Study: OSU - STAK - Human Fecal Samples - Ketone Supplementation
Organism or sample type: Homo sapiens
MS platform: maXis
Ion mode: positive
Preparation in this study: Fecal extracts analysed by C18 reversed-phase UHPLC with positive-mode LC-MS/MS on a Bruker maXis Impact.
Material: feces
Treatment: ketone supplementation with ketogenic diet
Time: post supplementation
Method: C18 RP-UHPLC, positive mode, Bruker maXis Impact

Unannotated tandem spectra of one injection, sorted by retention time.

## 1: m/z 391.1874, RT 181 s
391.187|1000
293.150|10
292.138|30
291.136|138
274.127|85
273.124|494
255.116|11
245.130|64
227.118|17
173.071|37
101.060|16

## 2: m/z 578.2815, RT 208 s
578.281|94
453.200|63
322.130|82
303.171|81
277.122|136
276.120|1000
275.134|29
274.104|146
256.094|100
232.099|40
184.073|45
181.105|46
180.103|459
132.077|63

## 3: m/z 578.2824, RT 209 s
578.282|94
453.198|81
322.131|77
303.172|88
277.123|108
276.120|1000
275.136|39
274.104|184
256.093|125
232.097|42
184.071|54
181.105|73
180.102|478
132.077|76

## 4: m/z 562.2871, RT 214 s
562.287|469
439.206|45
438.207|261
437.204|1000
419.194|49
347.172|86
273.128|65
272.125|385
260.125|137
258.110|230
254.115|89
240.099|34
182.093|149
180.102|95

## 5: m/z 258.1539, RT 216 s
215.126|88
180.108|85
166.087|102
164.095|1000
155.089|186
141.093|229
134.084|683
127.075|79
126.090|125
120.072|98
119.059|91
110.073|109
108.079|91
96.056|166

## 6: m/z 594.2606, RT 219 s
303.172|31
294.096|47
293.100|122
292.098|1000
290.137|21
274.087|49
180.103|101

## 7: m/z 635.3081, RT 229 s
635.308|248
511.230|51
510.224|51
467.241|57
466.234|48
345.172|31
344.169|232
343.166|1000

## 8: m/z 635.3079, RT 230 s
635.308|188
633.340|21
511.230|46
510.224|47
467.241|46
466.235|38
345.172|30
344.170|234
343.166|1000

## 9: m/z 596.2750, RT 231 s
294.094|46
293.100|127
292.097|1000
274.086|51
180.103|112
133.086|45
89.060|33

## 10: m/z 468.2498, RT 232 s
468.250|103
347.173|25
346.181|26
345.177|223
344.174|1000
343.167|185
286.164|30
285.160|135
271.145|34

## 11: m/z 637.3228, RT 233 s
637.323|430
513.242|48
512.240|153
470.262|69
469.258|204
468.250|25
346.180|25
345.177|205
344.174|1000
343.166|440

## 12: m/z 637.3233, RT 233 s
637.323|428
635.308|31
634.342|45
633.841|55
513.244|52
512.239|148
470.261|74
469.258|206
468.249|26
346.179|26
345.177|230
344.173|1000
343.166|504

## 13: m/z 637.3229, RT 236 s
637.323|450
635.312|103
634.846|73
634.343|276
633.841|378
512.239|163
469.258|189
345.178|182
344.173|1000
343.166|758
311.081|74
180.103|92
133.086|174
89.060|113

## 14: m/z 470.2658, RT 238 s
470.266|585
347.187|31
346.185|229
345.182|1000
344.174|223
343.166|29
303.172|24
285.161|45
272.152|22
180.102|52
166.087|91
126.092|54
83.086|21

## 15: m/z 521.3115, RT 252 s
521.314|327
519.298|41
398.240|48
397.235|197
396.229|364
395.225|21
394.212|23
345.143|25
274.161|49
273.156|214
272.153|1000
271.146|675
257.129|31
180.103|88

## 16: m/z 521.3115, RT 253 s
521.314|275
519.295|71
398.241|70
397.234|193
396.228|322
393.117|52
303.171|48
301.153|84
273.156|191
272.152|1000
271.144|745
180.103|414
166.088|71
126.093|78

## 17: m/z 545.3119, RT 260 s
545.314|274
423.245|54
422.241|327
421.237|1000
420.229|255
419.221|66
407.216|37
406.213|132
299.171|28
298.166|167
297.161|317
272.150|43
271.145|197
180.104|23

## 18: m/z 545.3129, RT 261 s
545.313|236
423.245|58
422.240|327
421.236|1000
420.228|240
419.222|54
407.217|37
406.213|167
299.171|36
298.167|209
297.160|360
272.150|56
271.145|271
180.102|39

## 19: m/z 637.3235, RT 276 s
513.242|21
512.239|64
469.253|36
468.251|98
348.164|89
347.162|453
344.173|109
343.166|182
304.174|99
303.171|448
181.106|121
180.103|1000
168.066|62
124.076|28

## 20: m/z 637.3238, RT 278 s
512.240|56
469.253|34
468.249|96
348.166|85
347.161|401
344.173|116
343.167|181
331.164|44
304.175|84
303.171|425
181.106|113
180.103|1000
168.066|59
124.076|33

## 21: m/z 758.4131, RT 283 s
758.412|566
756.398|124
634.330|108
633.328|186
508.245|180
472.254|114
468.249|258
467.235|119
466.234|350
345.157|116
344.169|189
343.167|1000
303.172|99
180.102|107

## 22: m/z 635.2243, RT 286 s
633.209|40
512.146|59
511.143|296
510.140|1000
509.131|118
470.267|52
347.160|139
346.065|49
345.062|314
303.170|30
180.103|388
168.067|24
166.087|35

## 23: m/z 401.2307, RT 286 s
398.341|83
387.217|316
374.210|175
329.187|102
303.171|98
276.149|146
257.130|118
254.145|85
181.107|141
180.102|1000
167.091|120
166.087|734
148.114|186
124.076|130

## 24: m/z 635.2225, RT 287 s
633.209|37
512.143|52
511.143|272
510.139|1000
509.132|134
347.160|32
346.064|48
345.061|234
303.173|26
180.102|120
166.087|25

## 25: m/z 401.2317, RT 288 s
399.346|551
398.342|1000
388.220|63
387.215|110
374.207|43
254.151|31
181.106|54
180.103|386
168.101|75
166.087|193
148.112|57
124.076|40
121.089|29
108.080|30

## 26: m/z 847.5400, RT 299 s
375.290|32
359.287|31
358.284|274
357.280|1000
340.272|20
339.270|105
321.259|23
275.203|24
263.201|22
243.213|24
221.155|21
215.179|23

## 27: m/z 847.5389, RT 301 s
395.198|31
375.290|32
359.288|28
358.284|254
357.279|1000
340.271|27
339.268|104
321.256|27
263.200|34
221.153|34
195.139|33
189.164|24
180.103|38
135.117|24

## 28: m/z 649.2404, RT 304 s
526.162|60
525.158|237
524.155|1000
523.150|178
522.141|158
359.172|113
359.077|343
358.166|251
357.062|273
337.108|72
303.174|76
298.144|78
297.124|77
180.102|447

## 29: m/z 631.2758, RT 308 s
463.207|307
462.204|1000
445.198|95
444.194|299
347.160|93
345.146|535
311.141|254
297.124|354
286.164|99
285.161|571
283.110|203
279.115|172
180.103|323
166.088|116

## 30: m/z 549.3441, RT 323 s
424.260|31
305.187|24
299.177|24
258.170|66
257.166|357
181.106|103
180.103|1000
150.092|23
134.097|163
132.082|35
126.092|24
